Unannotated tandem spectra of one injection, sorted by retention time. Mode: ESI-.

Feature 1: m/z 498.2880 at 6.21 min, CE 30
m/z  Abundance
165.8424  1
249.0670  1
354.9156  1
498.2877  100

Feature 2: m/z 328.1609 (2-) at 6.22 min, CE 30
m/z  Abundance
59.0121  6
71.0120  8
75.0072  39
85.0280  20
113.0228  9
200.2762  6
328.1607  100
463.2875  21
481.2983  38
581.3129  10

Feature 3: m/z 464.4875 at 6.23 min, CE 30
m/z  Abundance
74.0231  100
402.2997  10

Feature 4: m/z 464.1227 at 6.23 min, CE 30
m/z  Abundance
74.0231  100
402.3000  10

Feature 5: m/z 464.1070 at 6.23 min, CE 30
m/z  Abundance
74.0231  100
402.2999  10

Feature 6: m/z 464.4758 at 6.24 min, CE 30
m/z  Abundance
74.0231  100
402.3001  9

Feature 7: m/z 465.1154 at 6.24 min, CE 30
m/z  Abundance
74.0231  100
75.0265  10
403.3037  10

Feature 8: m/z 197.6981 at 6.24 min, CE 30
m/z  Abundance
72.9099  88
75.8835  91
87.0603  89
107.9307  95
144.8367  93
146.1008  92
156.9791  92
171.0252  100
177.1844  89
177.8708  90

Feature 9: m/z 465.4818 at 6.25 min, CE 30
m/z  Abundance
74.0231  100
75.0265  9
403.3031  10

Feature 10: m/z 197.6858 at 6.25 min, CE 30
m/z  Abundance
59.9699  100
77.8836  96
86.7729  100

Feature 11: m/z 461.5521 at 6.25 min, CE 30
m/z  Abundance
53.9010  81
129.7957  84
131.7751  91
429.6447  100

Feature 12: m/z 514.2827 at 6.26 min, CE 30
m/z  Abundance
514.1389  1
514.2821  100
514.4261  1
514.4656  1

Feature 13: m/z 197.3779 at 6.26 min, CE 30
m/z  Abundance
66.2581  81
66.3517  93
78.2026  86
88.4778  83
92.7182  96
105.5222  100
141.6164  90
194.0814  96

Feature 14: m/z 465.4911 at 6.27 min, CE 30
m/z  Abundance
74.0231  100
75.0265  8
403.3030  10

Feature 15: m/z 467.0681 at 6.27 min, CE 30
m/z  Abundance
51.9225  11
74.0231  100
75.0264  17
76.0274  17
403.2988  4
405.3103  9

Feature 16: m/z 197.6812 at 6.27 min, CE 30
m/z  Abundance
87.0946  99
126.0385  95
129.8947  94
161.0459  100

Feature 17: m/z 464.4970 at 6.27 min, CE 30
m/z  Abundance
74.0231  100
402.2997  10

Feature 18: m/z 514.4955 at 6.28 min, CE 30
m/z  Abundance
57.1418  100
57.1454  33
128.5667  30

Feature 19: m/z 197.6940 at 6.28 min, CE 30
m/z  Abundance
51.3080  86
61.3707  100
64.9067  89

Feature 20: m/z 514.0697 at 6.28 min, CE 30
m/z  Abundance
514.1017  1
514.2822  100
514.4261  1
514.4648  1
514.5138  1

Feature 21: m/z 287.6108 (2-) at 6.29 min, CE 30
m/z  Abundance
83.7317  1
96.9586  10
152.3147  1
173.8433  1
256.8386  1
287.6106  100
478.2585  6

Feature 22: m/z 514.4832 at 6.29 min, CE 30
m/z  Abundance
514.1395  1
514.2822  100
514.4270  1
514.4654  1

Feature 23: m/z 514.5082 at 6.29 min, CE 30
m/z  Abundance
514.1390  1
514.2822  100
514.4268  1
514.4651  1

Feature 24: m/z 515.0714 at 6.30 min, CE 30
m/z  Abundance
128.8297  100

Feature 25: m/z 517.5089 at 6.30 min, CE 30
m/z  Abundance
57.4752  100
129.3171  44

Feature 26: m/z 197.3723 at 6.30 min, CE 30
m/z  Abundance
92.6479  96
101.5439  89
114.7931  100
126.4260  93
154.2235  96

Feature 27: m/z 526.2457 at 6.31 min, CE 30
m/z  Abundance
96.9584  100
526.2437  60

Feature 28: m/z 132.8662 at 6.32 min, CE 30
m/z  Abundance
58.3477  2
59.0350  2
59.1319  2
78.6761  2
87.5247  2
97.0081  2
98.5145  2
118.3685  2
132.8662  100

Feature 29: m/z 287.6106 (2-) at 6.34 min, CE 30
m/z  Abundance
96.9585  27
287.6106  100
478.2617  14
479.2625  1

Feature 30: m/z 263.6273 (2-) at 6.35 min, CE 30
m/z  Abundance
74.0232  77
96.9584  23
263.6272  100
453.2300  39
454.2347  6

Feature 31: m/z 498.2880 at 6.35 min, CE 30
m/z  Abundance
81.0563  1
144.1385  1
498.2880  100

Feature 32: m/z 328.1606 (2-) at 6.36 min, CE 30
m/z  Abundance
50.5310  9
75.0070  27
85.0278  9
94.1858  9
102.7036  9
127.7113  9
319.9508  10
328.1609  100
481.2965  15
501.3925  11

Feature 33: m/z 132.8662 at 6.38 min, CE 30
m/z  Abundance
54.9880  2
56.8815  2
119.3886  2
129.7517  1
132.8662  100

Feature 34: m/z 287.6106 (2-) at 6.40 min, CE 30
m/z  Abundance
96.9585  39
287.6106  100
478.2616  19
479.2682  2

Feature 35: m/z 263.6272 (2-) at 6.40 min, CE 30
m/z  Abundance
74.0231  71
96.9585  18
263.6272  100
453.2308  36
454.2350  5

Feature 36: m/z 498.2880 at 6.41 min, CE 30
m/z  Abundance
159.9652  1
273.2496  1
304.1906  1
498.2879  100

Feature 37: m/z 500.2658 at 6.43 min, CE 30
m/z  Abundance
125.0633  1
125.0730  1
464.3004  3
500.2671  100

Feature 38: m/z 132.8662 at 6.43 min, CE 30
m/z  Abundance
75.0068  2
89.0325  1
121.8899  2
132.8662  100

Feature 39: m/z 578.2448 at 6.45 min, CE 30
m/z  Abundance
498.2877  100

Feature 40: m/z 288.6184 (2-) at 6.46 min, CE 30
m/z  Abundance
72.1524  1
72.1577  1
96.9585  11
288.6182  100
480.2768  5
481.2784  1

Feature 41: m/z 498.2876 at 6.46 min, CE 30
m/z  Abundance
55.3646  3
55.3680  1
124.5682  1
498.2877  100

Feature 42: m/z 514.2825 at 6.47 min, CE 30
m/z  Abundance
57.1416  3
57.1452  1
128.5663  1
197.3845  2
514.2822  100

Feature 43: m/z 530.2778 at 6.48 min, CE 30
m/z  Abundance
122.9741  100
530.2760  13

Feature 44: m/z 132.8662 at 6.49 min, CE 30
m/z  Abundance
56.2994  1
71.7064  1
84.8687  1
117.3654  2
132.8662  100

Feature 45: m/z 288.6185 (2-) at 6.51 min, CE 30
m/z  Abundance
96.9584  16
197.1854  6
219.0391  1
260.9518  1
288.6182  100
304.2095  2
340.9625  1
351.5794  1
480.2783  6
493.8639  1

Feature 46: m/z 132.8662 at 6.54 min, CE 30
m/z  Abundance
54.3697  1
60.4577  1
115.0030  2
117.4658  1
122.7459  1
124.4186  2
132.8662  100

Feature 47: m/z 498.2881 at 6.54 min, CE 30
m/z  Abundance
59.0223  1
61.9001  2
78.0501  1
119.9158  2
129.0612  1
177.1311  1
304.2141  2
378.7049  1
498.2879  100

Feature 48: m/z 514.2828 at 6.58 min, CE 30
m/z  Abundance
105.0941  1
173.0437  1
215.9544  1
270.0624  1
514.2827  100

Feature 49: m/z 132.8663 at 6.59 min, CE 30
m/z  Abundance
60.7067  1
91.1627  1
132.8662  100

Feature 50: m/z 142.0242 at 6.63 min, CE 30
m/z  Abundance
75.3768  100
124.9222  86
133.3329  83
135.9293  87

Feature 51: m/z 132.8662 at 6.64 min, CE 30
m/z  Abundance
53.5400  2
58.2398  1
68.8105  1
72.2031  1
77.4952  1
102.2957  2
132.8662  100

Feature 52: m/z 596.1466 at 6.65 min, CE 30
m/z  Abundance
97.0027  38
99.0186  10
114.0294  12
140.0085  50
142.0241  100
173.0437  20
185.0302  76
191.0549  10
193.0492  10
228.0362  66

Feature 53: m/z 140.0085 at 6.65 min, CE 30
m/z  Abundance
50.0235  10
51.0447  9
57.1978  10
79.3398  10
97.0026  100
104.8058  10
128.1959  9

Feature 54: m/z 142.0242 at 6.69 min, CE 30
m/z  Abundance
57.8479  77
58.9708  77
71.0230  100
98.6120  78

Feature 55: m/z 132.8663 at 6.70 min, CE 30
m/z  Abundance
54.6255  1
55.0748  1
64.0587  1
105.1712  2
132.8662  100

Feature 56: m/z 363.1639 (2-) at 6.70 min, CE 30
m/z  Abundance
59.0123  18
85.0279  28
113.0225  35
198.9818  12
275.1476  100
275.6483  17
363.1628  15
533.2888  16
551.3011  62
552.2992  8

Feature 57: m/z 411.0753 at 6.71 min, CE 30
m/z  Abundance
96.0184  13
97.0029  45
139.0247  67
140.0088  49
142.0238  100
182.0302  87
183.1487  16
185.0302  96
227.1392  97
228.0367  46

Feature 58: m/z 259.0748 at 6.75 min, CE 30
m/z  Abundance
82.0284  7
85.9843  5
101.9332  5
116.9143  5
139.0391  5
167.0811  78
211.0713  8
215.0845  40
226.7606  5
259.0755  100

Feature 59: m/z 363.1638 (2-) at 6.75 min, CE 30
m/z  Abundance
59.0124  10
71.0125  12
85.0279  21
99.0073  5
113.0229  39
275.1480  100
275.6487  15
363.1633  5
551.3026  67
552.3085  12

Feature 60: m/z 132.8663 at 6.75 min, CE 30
m/z  Abundance
80.3711  1
91.2995  1
99.1528  1
110.6314  1
132.8662  100

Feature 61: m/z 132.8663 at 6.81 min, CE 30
m/z  Abundance
94.0964  1
131.0212  1
132.8662  100

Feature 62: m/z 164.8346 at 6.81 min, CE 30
m/z  Abundance
121.0279  1
164.8347  100

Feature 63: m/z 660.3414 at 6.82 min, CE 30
m/z  Abundance
222.9163  1
254.1716  1
498.2943  1
508.2892  1
639.3469  1
660.3410  100

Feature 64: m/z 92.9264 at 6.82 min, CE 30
m/z  Abundance
66.4399  6
80.8520  5
92.9264  100

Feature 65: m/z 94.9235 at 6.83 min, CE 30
m/z  Abundance
56.7999  4
57.9271  5
94.9234  100

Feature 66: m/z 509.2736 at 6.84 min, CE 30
m/z  Abundance
59.0123  20
71.0122  19
72.9915  16
75.0072  29
85.0279  22
113.0227  43
175.0231  8
193.0340  47
333.2053  12
509.2750  100

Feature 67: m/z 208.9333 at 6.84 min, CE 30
m/z  Abundance
83.9574  20
92.9265  83
154.9459  51
172.9567  100
191.9844  22
197.8100  25

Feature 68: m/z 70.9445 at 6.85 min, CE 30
m/z  Abundance
60.0305  98
66.9662  100

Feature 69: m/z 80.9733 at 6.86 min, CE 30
m/z  Abundance
57.0677  100
61.3629  83
64.1465  74
68.2992  76

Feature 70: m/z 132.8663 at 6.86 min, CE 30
m/z  Abundance
63.0762  2
115.9193  9
132.8662  100

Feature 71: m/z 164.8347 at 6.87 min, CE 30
m/z  Abundance
75.0071  1
77.0742  1
121.9977  3
164.8352  100

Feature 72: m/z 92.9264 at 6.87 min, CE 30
m/z  Abundance
78.6393  9
92.9264  100

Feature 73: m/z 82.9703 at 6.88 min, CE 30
m/z  Abundance
55.1496  52
62.2084  43
66.9578  100

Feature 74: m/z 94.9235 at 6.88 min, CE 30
m/z  Abundance
54.0791  14
76.9686  64
94.9237  100

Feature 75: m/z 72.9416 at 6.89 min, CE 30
m/z  Abundance
54.1311  100
63.5827  89

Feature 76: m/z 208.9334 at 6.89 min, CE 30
m/z  Abundance
54.9640  80
121.0781  87
124.0500  79
131.9843  86
143.0752  96
173.0132  87
173.2095  94
173.8161  83
187.1991  100
200.2013  86

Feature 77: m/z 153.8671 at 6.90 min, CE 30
m/z  Abundance
52.3570  1
68.0211  1
153.8671  100

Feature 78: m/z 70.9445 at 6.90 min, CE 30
m/z  Abundance
51.0540  100

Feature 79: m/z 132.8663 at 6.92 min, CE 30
m/z  Abundance
52.9728  1
107.8847  1
132.8662  100

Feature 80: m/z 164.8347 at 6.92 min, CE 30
m/z  Abundance
75.0070  1
121.0279  1
164.8351  100

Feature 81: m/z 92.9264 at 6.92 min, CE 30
m/z  Abundance
54.9079  4
58.0777  3
61.9247  3
63.9070  3
69.0292  3
70.9714  3
76.0049  4
82.1115  3
82.9553  3
92.9263  100

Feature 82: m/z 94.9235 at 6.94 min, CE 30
m/z  Abundance
57.9757  6
64.3883  6
71.2033  6
88.8434  7
94.9235  100

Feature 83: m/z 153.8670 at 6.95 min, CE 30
m/z  Abundance
53.8760  1
56.4408  1
57.7146  1
65.4685  1
67.8846  1
89.2612  1
111.0292  2
115.1873  1
153.8671  100

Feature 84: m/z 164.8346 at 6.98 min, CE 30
m/z  Abundance
75.0072  2
121.0279  4
130.0876  1
148.0470  2
164.8346  100

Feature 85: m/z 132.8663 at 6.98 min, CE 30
m/z  Abundance
66.0140  1
71.9502  1
132.8662  100

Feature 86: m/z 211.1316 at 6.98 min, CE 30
m/z  Abundance
73.0137  13
74.0200  3
75.0294  11
76.0356  14
109.8727  2
120.0741  39
121.0803  30
149.1087  13
167.1415  22
211.1314  100

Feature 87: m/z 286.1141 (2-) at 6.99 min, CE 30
m/z  Abundance
54.8304  5
75.0071  45
85.0279  26
96.9584  43
202.4341  6
212.4674  5
286.1136  100
328.0713  5
397.2029  29
457.9935  6

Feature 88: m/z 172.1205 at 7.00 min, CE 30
m/z  Abundance
73.0137  31
154.0875  100
172.1204  92

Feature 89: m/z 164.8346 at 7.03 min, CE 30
m/z  Abundance
55.9595  9
72.0075  13
75.0068  9
148.0474  100
153.0729  9

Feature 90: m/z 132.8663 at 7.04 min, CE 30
m/z  Abundance
57.6890  4
59.1192  4
65.1382  4
69.9704  4
118.6797  4
132.8662  100

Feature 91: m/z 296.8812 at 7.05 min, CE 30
m/z  Abundance
128.9580  100
199.5848  7

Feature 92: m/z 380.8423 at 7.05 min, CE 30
m/z  Abundance
67.1985  5
102.8406  4
128.9580  100
217.5586  5

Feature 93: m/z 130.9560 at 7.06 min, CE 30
m/z  Abundance
52.1880  91
52.2847  89
55.5753  90
66.6953  84
77.4374  100
98.5066  99

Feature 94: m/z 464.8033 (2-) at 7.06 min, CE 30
m/z  Abundance
74.0234  10
128.9579  100
197.6906  18

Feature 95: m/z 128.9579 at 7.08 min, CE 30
m/z  Abundance
59.6121  96
111.2248  100

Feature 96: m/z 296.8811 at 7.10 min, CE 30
m/z  Abundance
128.9580  100
199.5814  7
199.6001  6
258.8354  5

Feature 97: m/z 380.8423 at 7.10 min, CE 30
m/z  Abundance
128.9579  100
132.0418  4
143.0351  5
304.2145  5

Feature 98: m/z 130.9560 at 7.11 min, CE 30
m/z  Abundance
50.3010  79
52.7984  82
53.8259  79
56.4836  78
62.2803  100
82.2870  90
87.3170  92
109.6414  94

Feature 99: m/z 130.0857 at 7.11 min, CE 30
m/z  Abundance
54.4815  5
55.7107  4
76.0734  5
83.6279  5
88.7252  5
130.0857  100

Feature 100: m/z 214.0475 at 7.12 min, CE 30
m/z  Abundance
130.0858  100

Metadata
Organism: Homo sapiens
Acquired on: Thermo Q Exactive Plus Orbitrap
Time: time point 10
Method: HILIC, negative mode
Material: jejunum lumen supernatant
Run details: factor: Time point 10
Title: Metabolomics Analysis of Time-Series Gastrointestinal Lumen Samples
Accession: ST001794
